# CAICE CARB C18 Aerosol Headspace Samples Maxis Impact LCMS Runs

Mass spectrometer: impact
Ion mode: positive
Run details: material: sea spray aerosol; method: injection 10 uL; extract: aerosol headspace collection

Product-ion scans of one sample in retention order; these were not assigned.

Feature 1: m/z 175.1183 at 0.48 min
>50%: 132.068
15-50%: 133.075, 145.076, 131.062
<15%: 119.060, 146.083, 147.089, 118.050, 159.092, 106.066

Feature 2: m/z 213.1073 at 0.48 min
>50%: 196.089, 169.079
15-50%: 211.099, 197.097, 186.104, 213.110, 184.087, 194.075, 195.080, 168.069

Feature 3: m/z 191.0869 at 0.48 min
>50%: 119.062
15-50%: 151.026
<15%: 149.044, 133.013, 145.083, 169.038, 120.065, 132.067, 152.026, 86.977

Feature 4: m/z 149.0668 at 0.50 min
>50%: 131.061
15-50%: 104.049
<15%: 132.066

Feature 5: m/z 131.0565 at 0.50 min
>50%: 104.047
15-50%: 90.036, 92.049, 114.951, 99.927, 106.068, 90.902, 131.058

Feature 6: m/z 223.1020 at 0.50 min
>50%: 132.066, 159.091, 187.090, 145.078, 205.098
15-50%: 131.060, 157.077, 161.072, 175.087, 169.078

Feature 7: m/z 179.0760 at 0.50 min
>50%: 132.068, 131.060
15-50%: 161.071, 133.074, 159.090
<15%: 134.080, 132.095, 162.073, 156.967, 169.025

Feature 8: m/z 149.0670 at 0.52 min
>50%: 131.061
15-50%: 104.049, 132.066

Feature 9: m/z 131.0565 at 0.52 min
>50%: 104.051, 59.066, 121.013, 114.946
15-50%: 116.972, 105.052, 85.868, 118.057, 106.066, 99.933

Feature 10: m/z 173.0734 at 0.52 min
>50%: 132.068
15-50%: 131.060
<15%: 146.084, 104.052, 133.073, 129.025, 145.077, 157.022, 145.042, 127.009

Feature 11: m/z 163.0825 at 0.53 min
>50%: 145.077
15-50%: 132.069, 131.061
<15%: 146.079, 133.072, 119.060

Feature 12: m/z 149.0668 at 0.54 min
>50%: 131.061, 132.068
15-50%: 147.092, 104.048
<15%: 133.072, 119.059, 134.096, 105.043

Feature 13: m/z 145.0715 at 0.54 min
>50%: 132.068, 131.061
15-50%: 119.059
<15%: 145.074, 83.986, 104.045, 108.911, 56.065, 69.943, 46.913

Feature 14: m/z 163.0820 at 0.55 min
>50%: 145.078
15-50%: 132.068, 131.061, 146.081
<15%: 119.059, 144.059, 103.043, 128.045, 145.032, 146.107

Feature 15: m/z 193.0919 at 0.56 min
>50%: 145.077, 146.084
15-50%: 175.087, 147.091
<15%: 132.069, 119.062, 131.060, 133.080, 148.099, 161.077

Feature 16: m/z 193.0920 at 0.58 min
>50%: 145.076, 146.084
15-50%: 175.089, 119.060
<15%: 147.093, 132.070, 131.062, 157.079, 148.093, 133.073

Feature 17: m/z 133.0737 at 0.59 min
>50%: 133.077
15-50%: 92.049
<15%: 118.053, 131.061, 93.052, 91.039

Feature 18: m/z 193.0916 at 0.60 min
>50%: 145.076
15-50%: 146.083, 175.087, 119.062, 132.071
<15%: 133.076, 147.089, 131.059, 132.970, 160.071

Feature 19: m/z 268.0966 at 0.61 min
>50%: 136.062
<15%: 137.066, 134.078, 119.033, 152.057, 166.946, 208.958, 168.952, 109.079, 176.940

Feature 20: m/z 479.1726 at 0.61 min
>50%: 138.054, 204.089
15-50%: 168.067, 186.077, 126.055, 144.064, 139.057
<15%: 276.114, 127.063, 140.058

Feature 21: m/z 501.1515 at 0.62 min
>50%: 429.148
15-50%: 226.070, 298.090, 299.087, 164.923, 337.092, 351.869, 223.080, 279.931, 341.014

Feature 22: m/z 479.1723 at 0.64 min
>50%: 138.056, 144.066, 204.086
15-50%: 168.066, 186.077, 126.054
<15%: 139.058, 145.067, 205.096, 88.883

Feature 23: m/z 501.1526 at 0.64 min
>50%: 429.148, 298.091
15-50%: 208.054, 244.085, 430.155, 290.885, 255.988, 129.992, 226.104, 350.077

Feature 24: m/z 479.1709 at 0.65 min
>50%: 138.055
15-50%: 168.065, 144.066, 186.074, 204.089, 126.056
<15%: 139.059, 201.044, 127.044, 76.993

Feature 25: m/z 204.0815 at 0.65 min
>50%: 145.076
15-50%: 133.076
<15%: 161.068, 146.083, 171.058, 119.062, 186.103, 131.060, 157.079, 185.063

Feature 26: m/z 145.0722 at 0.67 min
>50%: 132.068, 145.076, 131.061
15-50%: 119.058
<15%: 92.047, 118.059, 104.048, 117.056, 110.941

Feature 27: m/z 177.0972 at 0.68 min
>50%: 159.093
15-50%: 131.061, 132.067
<15%: 160.095, 145.078, 119.061, 175.122, 158.086

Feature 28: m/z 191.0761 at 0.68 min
>50%: 131.061, 173.072
15-50%: 145.077
<15%: 132.065, 174.075, 104.049, 146.080

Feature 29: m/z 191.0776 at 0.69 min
>50%: 131.062, 173.072
15-50%: 145.077, 132.066
<15%: 104.049, 174.075, 146.079

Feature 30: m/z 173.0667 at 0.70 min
>50%: 131.060
15-50%: 132.068, 145.076, 159.091, 173.071
<15%: 104.050, 119.060, 160.092, 158.091, 133.072

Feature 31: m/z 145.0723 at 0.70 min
>50%: 132.069
15-50%: 131.061, 119.059, 145.075
<15%: 133.076, 104.050, 71.889, 120.063, 76.085, 105.056

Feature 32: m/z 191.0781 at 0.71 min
>50%: 131.061, 173.073
15-50%: 145.077
<15%: 132.065, 174.075, 104.049

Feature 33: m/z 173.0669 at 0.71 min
>50%: 131.061, 132.068
15-50%: 159.092, 145.077
<15%: 104.047, 119.057, 146.081, 157.077

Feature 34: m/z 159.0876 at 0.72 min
>50%: 131.060, 132.067, 157.075, 119.060, 146.085
15-50%: 133.074, 145.075, 98.975, 144.071, 118.054

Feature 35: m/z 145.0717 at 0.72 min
>50%: 132.068
15-50%: 131.061, 119.060

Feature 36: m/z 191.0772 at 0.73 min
>50%: 131.061
15-50%: 173.072, 145.077
<15%: 132.066, 173.108, 104.049, 174.075

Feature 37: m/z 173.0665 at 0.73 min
>50%: 132.068, 131.060
15-50%: 159.092, 145.077, 119.060
<15%: 104.049, 133.073, 173.070, 146.084, 157.078

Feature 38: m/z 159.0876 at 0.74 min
>50%: 131.060, 132.069
15-50%: 118.050, 145.077, 119.061, 157.075, 104.049, 144.069, 146.084, 143.059

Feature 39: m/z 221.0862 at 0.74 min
>50%: 175.087
15-50%: 132.068, 119.061, 131.060, 159.092
<15%: 176.093, 133.073, 203.114, 185.109, 169.078

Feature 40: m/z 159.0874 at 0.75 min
>50%: 131.060, 132.068
15-50%: 119.061, 98.975, 146.084, 92.050, 143.060, 133.076, 145.077, 157.073

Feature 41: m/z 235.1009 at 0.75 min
>50%: 159.092, 187.087, 145.077, 157.074, 171.092
15-50%: 189.104, 131.059, 217.101, 132.067, 156.064

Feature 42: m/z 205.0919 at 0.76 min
>50%: 145.076, 159.093, 187.086
15-50%: 146.079, 161.074, 133.072, 160.098, 162.102, 189.103, 131.060

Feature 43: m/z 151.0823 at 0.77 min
>50%: 109.076
15-50%: 92.048
<15%: 133.076, 110.078, 93.051

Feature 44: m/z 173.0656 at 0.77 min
>50%: 145.076, 132.069
15-50%: 131.061
<15%: 146.078, 159.093, 92.048, 119.061

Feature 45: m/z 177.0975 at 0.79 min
>50%: 159.092
15-50%: 145.077, 131.060, 132.068
<15%: 160.096, 175.125, 119.060, 146.080, 133.074, 157.077

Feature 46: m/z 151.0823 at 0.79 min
>50%: 109.076
15-50%: 92.048
<15%: 133.075, 108.070, 93.055, 110.078

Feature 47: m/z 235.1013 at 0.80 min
>50%: 189.104, 146.086
15-50%: 131.060, 133.078, 145.077, 147.091
<15%: 132.954, 190.104, 131.972, 203.127

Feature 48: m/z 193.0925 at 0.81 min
>50%: 131.061
15-50%: 104.049
<15%: 132.064

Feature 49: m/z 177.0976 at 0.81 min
>50%: 159.092, 132.069
15-50%: 131.060, 145.077, 175.124, 177.101
<15%: 160.095, 133.072, 146.079, 119.061

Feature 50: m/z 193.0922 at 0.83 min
>50%: 131.061
<15%: 104.049, 132.063

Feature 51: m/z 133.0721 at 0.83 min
>50%: 92.047
15-50%: 118.051, 131.062, 93.049
<15%: 117.049, 130.142, 100.915, 121.162, 98.971, 77.082

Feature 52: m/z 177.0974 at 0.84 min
>50%: 159.092
15-50%: 119.060
<15%: 132.067, 160.095, 131.061

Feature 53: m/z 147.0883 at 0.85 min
>50%: 132.069
15-50%: 131.061
<15%: 119.060, 133.071

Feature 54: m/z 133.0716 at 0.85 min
>50%: 133.076
15-50%: 131.059
<15%: 92.050, 104.049, 118.051, 101.985, 51.948, 91.115, 100.887, 116.053

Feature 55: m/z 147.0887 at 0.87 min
>50%: 132.069
15-50%: 131.061, 147.093
<15%: 119.061, 133.072

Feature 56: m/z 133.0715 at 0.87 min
>50%: 131.060
15-50%: 92.047, 118.051, 93.055, 119.061, 104.047, 100.098
<15%: 105.059, 114.050, 113.004

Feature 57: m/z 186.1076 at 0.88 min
>50%: 145.002, 169.087, 73.032, 169.983, 132.064, 183.067, 140.106, 142.949, 163.023, 145.073

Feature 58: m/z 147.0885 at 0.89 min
>50%: 132.069
15-50%: 131.061
<15%: 119.061, 133.072

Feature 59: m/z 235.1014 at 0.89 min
>50%: 171.093, 199.087
15-50%: 119.058, 145.075, 156.070, 132.069, 175.088, 217.100
<15%: 169.075, 131.061

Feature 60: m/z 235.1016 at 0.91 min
>50%: 171.092
15-50%: 199.088, 175.087, 119.060, 132.067, 156.067, 131.061, 145.076, 200.092, 169.078

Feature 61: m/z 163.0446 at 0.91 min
>50%: 145.039, 117.045
15-50%: 132.069, 161.108, 145.075, 131.057
<15%: 146.046, 146.076, 118.050, 102.967

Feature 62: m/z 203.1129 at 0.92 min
>50%: 173.108
15-50%: 133.074, 131.061, 145.074, 203.115, 132.070, 157.077
<15%: 159.095, 174.111, 109.058

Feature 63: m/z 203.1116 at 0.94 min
>50%: 173.108
15-50%: 145.077, 174.111
<15%: 132.067, 133.075, 131.060, 157.077, 106.063, 187.125, 201.103

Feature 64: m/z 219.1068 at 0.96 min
>50%: 159.093, 119.060, 185.074, 157.076
15-50%: 156.065, 175.087, 203.082, 145.075, 132.074, 131.057

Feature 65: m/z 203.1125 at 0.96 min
>50%: 173.109
15-50%: 145.077
<15%: 131.059, 132.066, 174.111, 158.085, 119.062, 159.093, 133.075, 145.006

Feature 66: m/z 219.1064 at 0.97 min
>50%: 157.076, 119.061, 159.093, 98.973, 185.074
15-50%: 156.069, 145.076, 133.074, 173.108, 131.059

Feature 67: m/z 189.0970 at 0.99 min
>50%: 131.060, 132.068
15-50%: 145.077
<15%: 146.082, 156.067, 171.093, 133.071, 119.060, 104.049

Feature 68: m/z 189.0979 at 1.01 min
>50%: 131.061, 132.068
15-50%: 145.077
<15%: 146.083, 119.060, 171.092, 156.069, 104.048, 133.071

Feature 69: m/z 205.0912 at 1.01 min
>50%: 159.092, 187.088
15-50%: 132.069, 131.060
<15%: 160.094, 145.076, 188.088

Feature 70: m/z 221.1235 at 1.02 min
>50%: 173.108, 185.110, 145.076, 132.068, 203.120
15-50%: 131.060, 172.101, 183.091, 157.076, 175.088

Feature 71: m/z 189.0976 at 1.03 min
>50%: 131.061, 132.068
15-50%: 145.076
<15%: 173.108, 146.083, 171.092, 119.061, 104.049, 156.068, 133.071

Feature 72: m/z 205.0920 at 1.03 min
>50%: 159.093, 187.088
15-50%: 132.068, 131.060
<15%: 160.096, 145.076, 188.090

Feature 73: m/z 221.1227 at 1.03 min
>50%: 173.108, 132.068, 145.077, 185.108, 203.120
15-50%: 172.100, 131.060, 175.088, 169.077, 170.083

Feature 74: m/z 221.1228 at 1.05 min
>50%: 132.068, 173.108, 145.077, 131.061, 203.118, 185.109, 172.099
15-50%: 170.083, 175.087, 157.075

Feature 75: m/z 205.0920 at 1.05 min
>50%: 159.093
15-50%: 187.088, 132.069
<15%: 131.060, 160.095, 145.073, 133.074, 188.089, 146.061

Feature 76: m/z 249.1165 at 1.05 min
>50%: 185.108
15-50%: 170.085, 213.104, 231.113
<15%: 186.113, 169.077, 171.091, 119.060

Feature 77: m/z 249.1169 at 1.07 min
>50%: 185.109
15-50%: 170.085, 213.103, 231.114
<15%: 169.076, 186.113, 119.059, 171.090, 198.081, 214.104

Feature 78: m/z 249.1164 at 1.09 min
>50%: 185.109, 170.085
15-50%: 171.092, 213.102, 186.115, 169.077, 133.076, 231.114
<15%: 214.100, 187.120

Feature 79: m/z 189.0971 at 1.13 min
>50%: 119.060, 131.060
15-50%: 145.077, 132.068, 133.075
<15%: 118.049, 92.049, 169.017, 159.092, 173.106

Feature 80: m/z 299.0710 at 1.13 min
>50%: 169.018, 187.027
15-50%: 171.063, 167.002, 123.013, 188.030, 141.025, 169.084, 141.110, 189.034

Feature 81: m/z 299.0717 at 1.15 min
>50%: 169.018
15-50%: 187.028, 205.037, 170.019, 141.023, 171.064, 123.012, 143.035, 169.085
<15%: 167.064

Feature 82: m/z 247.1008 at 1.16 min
>50%: 119.060
15-50%: 133.076, 169.017
<15%: 187.123, 185.108, 160.066, 187.027, 145.008, 175.119, 160.102

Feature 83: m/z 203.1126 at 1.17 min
>50%: 133.076
15-50%: 145.077, 159.093, 132.068
<15%: 187.089, 134.081, 185.107, 131.061, 146.078, 173.107

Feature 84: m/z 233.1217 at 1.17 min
>50%: 159.093
15-50%: 119.061, 215.121
<15%: 171.094, 145.078, 158.086, 132.069, 115.075, 145.044, 185.109

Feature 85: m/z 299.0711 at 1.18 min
>50%: 187.030, 169.018
15-50%: 153.050, 125.031, 141.024, 167.001, 169.084, 205.037, 129.103, 189.130

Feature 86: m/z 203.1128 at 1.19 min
>50%: 133.076
15-50%: 145.077, 132.068
<15%: 134.079, 174.103, 131.061, 92.047, 147.091, 119.061, 146.085

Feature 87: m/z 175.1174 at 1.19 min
>50%: 132.068
15-50%: 131.060, 145.076, 133.074
<15%: 119.059, 173.106, 159.088, 146.085, 158.074, 157.076

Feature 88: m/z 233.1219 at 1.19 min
>50%: 159.094
15-50%: 119.059, 215.123, 199.127, 187.029, 132.959, 184.098, 171.094, 142.973, 172.100

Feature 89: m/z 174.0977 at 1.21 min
>50%: 132.068, 131.063
15-50%: 133.076, 145.077, 159.086, 158.072
<15%: 147.092, 119.061, 104.047, 143.058

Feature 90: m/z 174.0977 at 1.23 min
>50%: 132.068, 159.091
15-50%: 158.070, 133.075, 131.060, 145.076
<15%: 119.059, 157.079, 146.084, 157.021

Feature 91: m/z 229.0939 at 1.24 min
>50%: 139.005, 119.060, 184.088
15-50%: 157.018, 169.019, 175.030, 187.027, 143.064, 205.038, 144.069

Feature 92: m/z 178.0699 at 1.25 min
>50%: 139.007, 159.092
15-50%: 157.017, 133.073, 131.059, 132.067, 175.030
<15%: 160.093, 120.997, 119.058

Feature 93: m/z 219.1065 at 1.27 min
>50%: 160.100, 133.077, 119.060, 159.092
15-50%: 161.102
<15%: 158.099, 175.123, 120.063, 98.974, 132.069

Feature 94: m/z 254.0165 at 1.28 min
>50%: 139.007, 120.032
15-50%: 157.017, 129.038, 197.110, 132.958, 142.957, 149.055, 161.037, 120.994

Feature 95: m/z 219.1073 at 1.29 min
>50%: 160.100, 133.076, 119.061, 159.093
<15%: 175.123, 158.095, 145.077, 161.103, 92.049, 134.079

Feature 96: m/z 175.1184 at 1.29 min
>50%: 132.068
15-50%: 139.009, 133.074, 148.063, 145.078, 119.061, 160.105, 159.094, 157.022
<15%: 131.063

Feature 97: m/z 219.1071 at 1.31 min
>50%: 160.100, 119.061, 133.076, 159.092
<15%: 145.077, 161.103, 175.124, 132.070, 134.079, 158.097

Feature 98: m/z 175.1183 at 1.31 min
>50%: 132.068
15-50%: 131.061, 145.076, 159.092, 119.059, 157.016, 148.063
<15%: 133.076, 160.101, 139.008

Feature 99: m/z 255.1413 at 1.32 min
>50%: 139.008, 132.956, 197.108, 129.038
15-50%: 213.138, 157.018, 214.123, 196.113, 98.973, 120.028

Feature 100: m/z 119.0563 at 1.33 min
>50%: 119.060
15-50%: 92.048
<15%: 93.049, 95.054, 70.901, 99.008

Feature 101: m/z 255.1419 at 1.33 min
>50%: 139.006
15-50%: 157.016, 197.106, 175.026, 132.957, 129.037, 178.070, 211.128, 150.969, 120.033

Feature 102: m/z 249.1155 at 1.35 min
>50%: 185.108, 203.119, 247.109, 119.059, 213.102, 145.077
15-50%: 231.113, 187.122, 132.065, 139.006

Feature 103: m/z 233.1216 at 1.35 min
>50%: 189.103, 119.060
15-50%: 171.094, 145.076, 190.113, 139.010, 131.060
<15%: 147.091, 157.076, 132.069

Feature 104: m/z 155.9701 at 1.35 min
>50%: 131.063, 98.974
15-50%: 119.057, 103.052, 132.066, 104.048, 100.048, 120.991, 144.073, 147.174

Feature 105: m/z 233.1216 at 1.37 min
>50%: 189.104
15-50%: 119.059, 215.117, 132.960, 131.060, 173.106, 190.108
<15%: 157.073, 171.094, 120.062

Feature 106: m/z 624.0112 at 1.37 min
>50%: 622.029
15-50%: 540.006
<15%: 477.989, 455.989

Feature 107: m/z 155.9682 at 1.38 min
>50%: 118.056, 131.970, 142.956, 132.068, 126.981, 143.063, 106.061, 139.011, 119.052, 74.912

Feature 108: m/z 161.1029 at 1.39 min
>50%: 145.077
15-50%: 146.084
<15%: 119.060, 159.093, 147.088

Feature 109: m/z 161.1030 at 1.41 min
>50%: 145.077
15-50%: 146.084
<15%: 119.060, 147.087

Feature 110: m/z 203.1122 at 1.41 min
>50%: 145.076
15-50%: 146.083
<15%: 187.126, 119.061, 133.076

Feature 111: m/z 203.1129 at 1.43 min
>50%: 145.077
15-50%: 146.082
<15%: 119.061

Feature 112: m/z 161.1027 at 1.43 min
>50%: 145.076, 146.083
<15%: 119.060, 132.069, 131.062, 159.095, 147.086

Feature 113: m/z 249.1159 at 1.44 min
>50%: 203.118
15-50%: 145.077, 133.078, 131.060
<15%: 204.121, 132.069, 136.067, 185.107, 186.107, 142.956

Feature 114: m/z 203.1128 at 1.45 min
>50%: 145.077
15-50%: 146.083
<15%: 119.060

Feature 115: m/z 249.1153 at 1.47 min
>50%: 203.120
15-50%: 204.123, 247.144, 145.076, 159.093, 133.076, 249.119
<15%: 185.106, 132.069, 231.113

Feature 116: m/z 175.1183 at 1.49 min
>50%: 132.068
15-50%: 131.062, 145.076, 119.059
<15%: 133.072, 98.973, 146.095, 159.091, 120.062, 157.073

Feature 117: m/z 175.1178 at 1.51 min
>50%: 132.068
15-50%: 131.060, 98.973
<15%: 145.076, 159.092, 119.061, 133.074, 146.085, 158.086, 142.955

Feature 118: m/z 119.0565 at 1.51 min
>50%: 92.049
15-50%: 59.996, 101.005
